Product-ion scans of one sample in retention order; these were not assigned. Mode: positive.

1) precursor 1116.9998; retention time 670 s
313.2837 15
339.2995 14
537.4968 33
547.4706 20
549.4868 51
551.5179 17
561.4880 85
563.5007 108
565.5211 30
573.4890 48
575.5051 105
577.5169 144
587.5019 92
589.5172 21
591.5450 25
601.5204 116
615.5341 20
759.6763 15
817.7445 16
825.7446 30
829.7253 20
834.7551 26
843.7399 289
857.7649 63
860.7795 14
871.7640 24
1099.9799 42
1117.0084 999

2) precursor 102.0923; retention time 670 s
57.0725 19
58.0690 919
60.0491 999
60.0848 406
72.0843 164
73.0928 19
74.1003 643
102.0926 363

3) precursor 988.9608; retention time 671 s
576.5037 16
577.5129 20
578.5206 20
579.5274 15
603.5325 202
604.5361 506
605.5392 434
606.5490 18
607.5552 14
631.5630 20
632.5652 43
633.5683 50
659.5931 22
660.5962 59
661.6005 58
686.6153 36
687.6239 266
688.6285 819
689.6324 999
690.6416 26
691.6501 29
714.6429 26
715.6495 37
953.8782 15
971.8890 137

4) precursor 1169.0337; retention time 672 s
261.2239 11
573.4848 18
575.4993 36
577.5171 45
587.5060 60
589.5228 74
591.5334 62
599.4994 34
599.5209 18
601.5141 81
603.5345 58
605.5435 12
613.5187 84
615.5314 73
617.5427 15
851.7394 21
855.7196 30
867.7421 12
869.7545 272
871.7746 76
881.7563 62
883.7693 26
883.7955 10
886.7682 13
895.7719 160
897.7941 21
1152.0139 14
1169.0366 999

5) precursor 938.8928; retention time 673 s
550.4904 13
551.4889 20
552.4909 26
553.5030 12
577.5165 26
578.5195 33
579.5239 52
580.5223 47
581.5388 19
605.5560 13
606.5521 26
607.5553 59
608.5628 80
609.5581 47
633.5849 35
635.5887 84
636.5889 103
637.6007 136
638.6083 95
639.6088 77
661.6127 24
662.6169 22
663.6147 55
664.6231 86
665.6234 56
666.6413 15
934.8867 17
938.8882 999

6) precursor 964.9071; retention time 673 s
576.5107 13
577.5110 27
578.5117 33
579.5220 16
580.5280 10
603.5413 20
604.5342 32
605.5403 66
606.5431 86
607.5491 47
633.5809 16
634.5798 28
635.5848 24
636.5901 16
661.6109 37
662.6121 46
663.6174 138
664.6211 174
665.6232 152
666.6381 20
667.6411 14
689.6370 18
690.6342 32
691.6459 38
692.6494 14
882.7641 9
947.8762 13
964.9056 999

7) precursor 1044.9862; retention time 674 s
102.1287 135
505.5110 9
506.5247 8
522.5209 13
523.5287 11
524.5425 7
532.5165 7
541.5443 10
605.5618 8
760.7511 18
761.7593 35
762.7590 68
779.7830 12
780.7900 5
786.7704 26
787.7747 93
788.7747 123
805.7823 13
805.8123 7
806.7933 10
1044.9965 999

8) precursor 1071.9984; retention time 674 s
88.1139 6
102.1288 118
103.1276 12
103.1345 7
505.5278 18
506.5333 8
523.5294 12
786.7314 10
787.7720 61
788.7718 112
789.7749 161
806.7881 35
807.7592 26
813.7947 8
814.7823 28
815.7628 13
815.7974 22
832.8099 5
965.8392 8
1054.7366 9
1054.7755 11
1054.9519 9
1055.0024 9
1072.0037 999

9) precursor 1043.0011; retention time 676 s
74.0986 19
100.1123 6
266.2846 12
504.5206 25
522.5272 39
530.5178 6
548.5482 7
758.7114 10
758.7458 18
760.7514 241
778.7551 16
786.7648 330
788.7299 10
788.7751 8
804.7775 31
814.7906 10
1025.9196 10
1042.9915 999

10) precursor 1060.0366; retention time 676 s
88.1133 39
89.1156 11
102.1266 14
116.1437 51
504.5115 13
522.5237 17
540.5413 12
563.5515 12
564.5404 13
590.5670 13
758.7264 17
760.7466 196
778.7651 27
786.7673 285
788.7715 23
804.7581 12
804.7838 23
1043.0028 999

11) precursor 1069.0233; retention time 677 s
100.1130 6
264.2695 9
266.2858 10
502.4995 6
504.5153 26
522.5254 46
530.5253 13
540.5322 14
548.5387 14
550.5551 6
756.7252 7
784.7526 81
786.7672 532
788.7823 63
802.7800 6
804.7744 53
812.7782 163
814.7991 28
830.7956 15
840.8067 18
1069.0200 999

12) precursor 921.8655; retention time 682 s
88.1140 85
89.1168 11
564.5259 11
577.5369 16
592.5449 13
592.5626 20
593.5766 14
601.5215 35
602.5136 13
603.5350 28
604.5386 12
605.5323 19
605.5582 12
619.5909 21
619.6241 13
620.5696 31
620.6029 75
621.6075 164
622.6050 124
623.6165 11
646.6271 13
647.6243 74
648.6166 64
649.6407 42
650.6384 46
675.6428 15
904.8658 74
921.8611 999

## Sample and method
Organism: Homo sapiens
This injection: dose: 1 uM; time: 7 days; method: positive ion mode; material: white adipose tissue
Data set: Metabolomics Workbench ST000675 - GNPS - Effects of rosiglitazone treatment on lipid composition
